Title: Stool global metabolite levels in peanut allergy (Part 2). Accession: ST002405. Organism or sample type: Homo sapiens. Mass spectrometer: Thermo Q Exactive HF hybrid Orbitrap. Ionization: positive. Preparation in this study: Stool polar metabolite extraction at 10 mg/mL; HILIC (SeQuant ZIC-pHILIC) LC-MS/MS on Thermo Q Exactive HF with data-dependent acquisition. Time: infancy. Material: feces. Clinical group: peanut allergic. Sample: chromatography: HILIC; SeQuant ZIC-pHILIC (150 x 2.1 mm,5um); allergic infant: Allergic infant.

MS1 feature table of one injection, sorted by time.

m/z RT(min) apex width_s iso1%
269.112 11.48 1.1e5 13 -
263.089 11.48 1.0e5 10 -
132.102 11.50 6.5e5 20 -
219.098 11.50 4.2e5 13 -
86.097 11.50 3.2e5 14 -
138.055 11.50 2.9e5 24 -
387.155 11.50 2.2e5 13 -
120.042 11.50 1.9e5 16 -
226.070 11.50 1.4e5 9 -
233.112 11.50 1.4e5 13 -
619.254 11.50 1.4e5 21 -
206.067 11.50 1.2e5 13 -
180.160 11.50 1.1e5 26 -
130.087 11.53 1.4e5 14 -
120.090 11.53 1.4e5 17 -
126.048 11.53 1.3e5 16 -
226.072 11.53 1.1e5 13 -
165.096 11.56 1.6e5 10 -
72.082 11.56 1.4e5 29 -
114.092 11.58 7.3e5 30 -
123.041 11.58 3.4e5 35 10
252.107 11.58 2.7e5 19 18
296.118 11.58 2.5e5 8 -
351.178 11.58 2.4e5 28 14
84.045 11.58 2.4e5 13 -
476.159 11.58 1.3e5 18 33
198.098 11.60 6.1e5 7 6
139.018 11.60 5.3e5 24 -
547.237 11.60 4.9e5 25 18
252.109 11.60 4.8e5 12 10
203.053 11.60 4.4e5 13 -
190.119 11.60 4.1e5 10 -
90.092 11.60 3.6e5 20 -
148.097 11.60 2.6e5 7 -
152.129 11.60 2.5e5 38 -
186.077 11.60 2.4e5 13 -
286.112 11.60 2.2e5 10 -
429.244 11.60 1.8e5 15 28
178.108 11.60 1.5e5 21 -
144.066 11.60 1.3e5 20 -
332.157 11.60 1.1e5 21 -
547.233 11.63 5.3e5 27 -
190.119 11.63 4.0e5 14 -
406.134 11.63 3.2e5 27 -
133.061 11.63 2.9e5 14 -
144.983 11.63 2.4e5 8 -
213.099 11.63 2.1e5 19 -
286.115 11.63 2.0e5 15 -
429.248 11.63 1.7e5 16 31
90.040 11.63 1.3e5 12 -
227.104 11.63 1.2e5 12 -
194.049 11.63 1.0e5 9 -
244.167 11.65 3.4e5 12 -
366.141 11.65 2.4e5 35 -
146.118 11.65 1.3e5 33 -
374.164 11.65 1.1e5 15 -
104.090 11.67 4.7e5 4 -
104.052 11.67 4.5e5 6 -
245.112 11.67 3.7e5 23 9
138.056 11.67 3.5e5 15 -
244.165 11.67 3.0e5 17 -
351.174 11.67 2.6e5 28 -
206.103 11.67 1.9e5 8 -
258.144 11.67 1.4e5 11 -
677.261 11.67 1.4e5 9 -
245.114 11.69 3.7e5 25 16
186.077 11.69 2.8e5 6 -
366.138 11.69 2.6e5 40 -
164.068 11.69 2.2e5 8 -
343.141 11.69 1.9e5 21 29
258.146 11.69 1.3e5 10 -
169.098 11.69 1.2e5 26 -
548.236 11.69 1.1e5 27 -
368.153 11.73 3.4e5 23 23
264.198 11.73 3.2e5 12 -
163.134 11.73 2.5e5 11 -
265.115 11.73 2.0e5 12 -
360.152 11.73 1.1e5 23 -
350.143 11.73 1.0e5 13 -
252.071 11.75 7.4e5 16 -
252.074 11.75 6.8e5 12 -
288.118 11.75 5.3e5 17 14
531.209 11.75 4.8e5 31 20
288.120 11.75 4.6e5 19 16
368.157 11.75 3.3e5 15 24
750.931 11.75 1.4e5 11 -
264.195 11.78 3.2e5 12 -
134.045 11.78 2.2e5 5 -
292.086 11.78 1.7e5 8 -
212.175 11.78 1.6e5 34 -
222.078 11.78 1.6e5 10 -
218.114 11.78 1.5e5 13 -
158.045 11.78 1.3e5 17 -
134.082 11.78 1.2e5 10 -
829.872 11.78 1.2e5 10 -
633.269 11.81 7.0e5 16 27
103.839 11.81 2.9e5 17 -
264.041 11.81 2.7e5 8 -
104.304 11.81 2.6e5 13 -
247.091 11.81 1.1e5 17 -
249.110 11.81 1.0e5 10 -
350.154 11.81 1.0e5 13 -
87.030 11.83 6.4e5 13 -
86.046 11.83 5.6e5 17 -
633.274 11.83 5.1e5 26 37
77.944 11.83 1.8e5 8 -
107.882 11.83 1.7e5 8 -
104.323 11.86 4.8e5 17 -
101.079 11.86 4.8e5 10 -
135.102 11.86 4.7e5 10 -
207.135 11.86 2.3e5 12 -
101.042 11.86 1.9e5 6 -
126.053 11.86 1.0e5 11 -
101.080 11.89 6.9e5 11 -
103.819 11.89 6.6e5 12 -
104.324 11.89 6.3e5 17 -
86.075 11.89 5.4e5 10 -
103.820 11.89 3.4e5 12 -
104.049 11.89 3.2e5 7 -
268.086 11.89 3.0e5 5 -
292.083 11.89 2.6e5 18 -
97.992 11.89 2.5e5 25 -
104.055 11.89 2.4e5 21 -
107.876 11.89 1.7e5 17 -
103.740 11.89 1.6e5 16 -
107.876 11.89 1.1e5 21 -
121.781 11.89 9.8e4 17 -
139.018 11.91 3.9e5 27 -
207.133 11.91 3.6e5 8 -
132.102 11.91 2.8e5 28 -
100.094 11.91 2.1e5 13 -
87.060 11.94 6.1e5 15 -
104.033 11.94 6.1e5 13 -
82.066 11.94 5.5e5 17 -
86.075 11.94 5.1e5 21 -
268.084 11.94 2.8e5 13 -
100.095 11.94 2.2e5 13 -
121.784 11.94 1.0e5 16 -
87.030 11.97 5.5e5 11 -
647.289 11.97 5.0e5 17 18
117.782 11.97 4.8e5 16 -
86.047 11.97 4.7e5 13 -
118.392 11.97 4.1e5 14 -
104.085 11.97 3.5e5 19 -
212.176 11.97 2.8e5 11 -
83.050 11.97 2.8e5 13 -
142.087 11.97 1.1e5 21 -
104.082 11.99 7.8e5 14 -
118.099 11.99 5.4e5 13 -
104.060 11.99 5.1e5 9 -
104.083 11.99 4.0e5 19 -
118.072 11.99 3.2e5 9 -
118.101 11.99 3.2e5 11 -
101.042 11.99 2.6e5 9 -
117.783 11.99 2.5e5 14 -
118.391 11.99 2.5e5 17 -
118.103 11.99 2.3e5 13 -
100.058 11.99 2.0e5 15 -
135.048 11.99 2.0e5 9 -
184.473 11.99 9.8e4 13 -
267.128 12.02 4.5e5 15 -
118.073 12.02 4.1e5 11 -
139.056 12.02 3.7e5 6 -
227.114 12.02 2.9e5 13 -
292.104 12.02 2.7e5 16 -
227.113 12.02 2.7e5 8 -
329.173 12.02 2.5e5 11 -
148.097 12.02 2.2e5 11 -
118.368 12.02 1.7e5 17 -
117.806 12.02 1.3e5 15 -
501.227 12.04 5.3e5 13 32
104.109 12.04 4.2e5 19 -
158.045 12.04 3.7e5 9 -
152.129 12.04 3.3e5 18 -
236.184 12.04 3.2e5 6 -
315.156 12.04 3.2e5 25 -
163.133 12.04 2.6e5 13 -
220.080 12.04 2.5e5 9 -
104.034 12.04 2.3e5 8 -
656.200 12.04 2.2e5 19 -
651.245 12.07 2.0e5 11 -
248.112 12.07 1.9e5 13 -
148.061 12.10 6.3e5 12 -
310.115 12.10 6.0e5 16 23
292.101 12.10 2.1e5 15 -
489.180 12.10 1.7e5 19 -
139.056 12.10 1.7e5 6 -
231.183 12.10 1.6e5 16 -
90.092 12.10 1.5e5 6 -
150.076 12.10 1.3e5 9 -
592.245 12.10 1.2e5 12 -
634.217 12.13 7.6e5 22 31
102.128 12.13 4.2e5 28 -
487.212 12.13 3.1e5 24 -
106.070 12.13 2.9e5 7 -
487.216 12.13 2.7e5 17 -
656.205 12.13 1.9e5 18 44
255.135 12.13 1.9e5 9 -
238.093 12.13 1.8e5 23 -
170.164 12.13 1.6e5 9 -
72.082 12.13 1.5e5 19 -
97.992 12.13 1.4e5 16 -
169.097 12.13 1.4e5 6 -
84.045 12.13 1.1e5 13 -
94.046 12.13 1.0e5 11 -
134.082 12.15 4.6e5 6 -
216.062 12.15 3.3e5 15 -
547.238 12.15 2.0e5 29 -
248.114 12.15 1.8e5 13 -
79.044 12.15 1.6e5 10 -
212.177 12.15 1.3e5 36 -
205.090 12.15 1.0e5 20 -
252.107 12.17 4.5e5 16 -
216.064 12.17 3.7e5 13 -
123.041 12.17 3.0e5 29 -
238.091 12.17 2.2e5 14 -
144.983 12.17 2.1e5 8 -
230.123 12.17 2.1e5 16 -
255.133 12.17 2.1e5 16 -
191.067 12.17 1.9e5 10 -
220.082 12.17 1.8e5 11 -
280.140 12.17 1.5e5 11 -
294.118 12.17 1.3e5 13 -
859.397 12.17 1.2e5 11 -
274.091 12.17 1.2e5 13 -
274.094 12.17 1.1e5 10 -
104.090 12.19 7.7e5 8 -
230.251 12.19 1.3e5 8 -
280.138 12.19 1.3e5 17 -
144.066 12.19 1.1e5 19 -
507.209 12.19 1.1e5 22 -
180.159 12.19 1.1e5 8 -
104.090 12.21 7.7e5 10 -
156.077 12.21 6.9e5 13 -
252.109 12.21 6.1e5 10 10
186.077 12.21 2.4e5 15 -
86.097 12.21 1.9e5 19 -
277.169 12.21 1.2e5 14 -
354.287 12.21 1.2e5 10 -
184.074 12.21 1.1e5 18 -
513.202 12.21 1.1e5 22 -
651.248 12.21 1.1e5 10 -
83.061 12.24 7.7e5 215 -
249.107 12.24 4.2e5 14 10
385.155 12.24 3.6e5 24 -
511.167 12.24 3.0e5 20 37
219.098 12.24 2.8e5 17 -
262.039 12.24 2.8e5 16 -
164.067 12.24 1.9e5 15 -
126.055 12.24 1.2e5 19 -
407.133 12.24 1.1e5 14 -
460.200 12.24 1.0e5 22 -
506.207 12.26 4.1e5 33 21
249.109 12.26 3.4e5 19 12
280.101 12.26 3.2e5 12 7
511.161 12.26 3.2e5 19 35
213.099 12.26 1.6e5 8 -
119.084 12.26 1.0e5 7 -
272.171 12.29 4.2e5 17 -
506.211 12.29 4.1e5 17 21
104.053 12.29 3.6e5 4 -
280.104 12.29 2.9e5 14 8
138.056 12.29 2.5e5 17 -
448.164 12.29 1.8e5 18 21
146.081 12.29 1.3e5 10 -
259.139 12.29 1.2e5 15 -
381.153 12.29 1.2e5 11 -
406.131 12.31 6.6e5 18 13
159.077 12.31 4.7e5 13 -
148.097 12.31 1.3e5 28 -
362.168 12.31 1.1e5 23 -
259.142 12.31 1.1e5 18 -
446.185 12.31 1.0e5 41 -
262.037 12.33 3.0e5 16 14
448.169 12.33 1.6e5 18 24
104.091 12.33 1.1e5 4 -
482.196 12.33 1.1e5 17 -
748.247 12.36 1.1e5 17 32
275.137 12.36 9.8e4 14 -
104.052 12.38 2.2e5 8 -
101.024 12.38 1.8e5 15 -
166.072 12.38 1.5e5 19 -
192.033 12.38 1.3e5 8 -
234.077 12.38 1.2e5 27 -
245.114 12.40 5.7e5 14 10
201.161 12.40 2.6e5 20 14
854.325 12.40 2.6e5 27 -
234.078 12.40 1.7e5 26 -
367.123 12.40 1.6e5 27 -
131.034 12.40 1.6e5 13 -
362.164 12.40 1.4e5 16 26
128.071 12.40 1.1e5 13 -
399.143 12.42 4.8e5 20 -
336.139 12.42 3.7e5 16 11
145.050 12.42 1.5e5 11 -
247.128 12.44 4.6e5 14 8
399.146 12.44 4.6e5 20 13
336.142 12.44 2.6e5 16 16
302.133 12.44 2.2e5 19 14
247.130 12.47 4.7e5 12 8
171.027 12.47 4.6e5 16 -
260.052 12.47 1.2e5 14 -
495.185 12.47 1.2e5 27 -
183.087 12.47 1.1e5 19 -
302.136 12.49 2.6e5 16 8
192.033 12.49 2.3e5 12 -
367.120 12.49 1.5e5 29 -
495.180 12.49 1.5e5 30 -
131.035 12.49 1.4e5 8 -
190.012 12.49 1.2e5 17 -
176.067 12.51 2.0e5 14 -
260.054 12.51 1.1e5 13 -
185.056 12.51 1.1e5 18 -
426.174 12.51 9.9e4 18 28
272.172 12.53 7.2e5 28 -
191.067 12.53 3.2e5 14 -
245.114 12.53 1.7e5 5 -
241.131 12.53 1.4e5 10 -
276.120 12.53 1.3e5 15 -
553.194 12.53 1.2e5 30 -
426.170 12.55 1.2e5 17 -
241.129 12.55 1.2e5 16 -
170.166 12.57 4.6e5 47 8
134.045 12.57 2.3e5 13 -
276.118 12.57 1.6e5 15 -
233.114 12.57 1.3e5 8 -
175.072 12.60 1.2e5 23 -
104.052 12.60 9.9e4 6 -
552.191 12.62 5.8e5 29 -
132.102 12.62 4.5e5 31 -
367.110 12.62 1.0e5 30 -
270.101 12.64 5.7e5 12 9
231.098 12.64 3.6e5 12 -
384.152 12.64 2.9e5 32 -
236.184 12.64 2.2e5 63 -
278.086 12.64 2.1e5 17 -
401.063 12.64 1.3e5 12 -
531.215 12.64 1.3e5 19 -
401.059 12.64 1.2e5 12 -
144.066 12.66 1.2e5 13 -
152.129 12.68 2.7e5 17 -
278.088 12.68 2.0e5 17 -
74.097 12.68 1.6e5 180 -
165.089 12.68 1.5e5 34 -
162.113 12.68 1.4e5 9 -
146.118 12.68 1.3e5 11 -
132.077 12.68 1.2e5 9 -
297.100 12.68 1.2e5 20 28
219.154 12.68 1.1e5 7 -
132.102 12.70 4.6e5 13 -
277.150 12.70 1.2e5 14 -
235.093 12.73 2.2e5 34 12
277.138 12.73 1.1e5 17 -
366.108 12.75 5.7e5 27 18
707.223 12.75 5.7e5 22 27
270.102 12.75 3.1e5 8 -
303.176 12.75 2.4e5 16 10
85.029 12.77 7.5e5 25 -
97.029 12.77 4.6e5 18 -
303.179 12.77 2.0e5 16 12
169.098 12.77 1.4e5 66 -
420.161 12.77 1.1e5 26 -
277.141 12.77 1.1e5 14 -
145.050 12.79 4.5e5 21 -
235.093 12.79 2.1e5 14 12
127.040 12.79 2.0e5 22 -
344.126 12.81 2.7e5 20 23
223.093 12.81 2.3e5 14 -
158.155 12.81 1.8e5 28 -
326.115 12.81 1.2e5 27 -
245.076 12.81 1.1e5 15 -
420.165 12.81 1.1e5 19 -
275.172 12.83 6.7e5 11 7
92.071 12.83 5.0e5 18 -
522.201 12.83 1.2e5 32 -
512.197 12.87 3.8e5 24 18
512.200 12.90 3.8e5 29 18
531.215 12.90 1.3e5 14 -
855.345 12.90 1.3e5 19 -
230.187 12.90 1.1e5 14 -
241.032 12.92 1.8e5 15 -
198.098 12.92 1.5e5 20 -
249.072 12.94 3.9e5 12 -
295.114 12.94 3.6e5 41 -
366.138 12.94 3.2e5 33 -
249.045 12.94 2.1e5 12 -
241.031 12.94 2.0e5 13 -
106.087 12.94 1.7e5 24 -
255.062 12.94 1.2e5 11 -
249.046 12.96 1.6e5 13 -
309.173 12.96 1.0e5 23 25
255.060 12.96 1.0e5 13 -
262.151 13.01 6.9e5 12 5
148.097 13.03 1.7e5 54 -
264.120 13.03 1.6e5 10 -
162.113 13.03 1.2e5 6 -
146.118 13.05 2.5e5 7 -
249.073 13.05 2.2e5 7 10
102.056 13.05 1.1e5 19 -
292.101 13.05 1.0e5 36 -
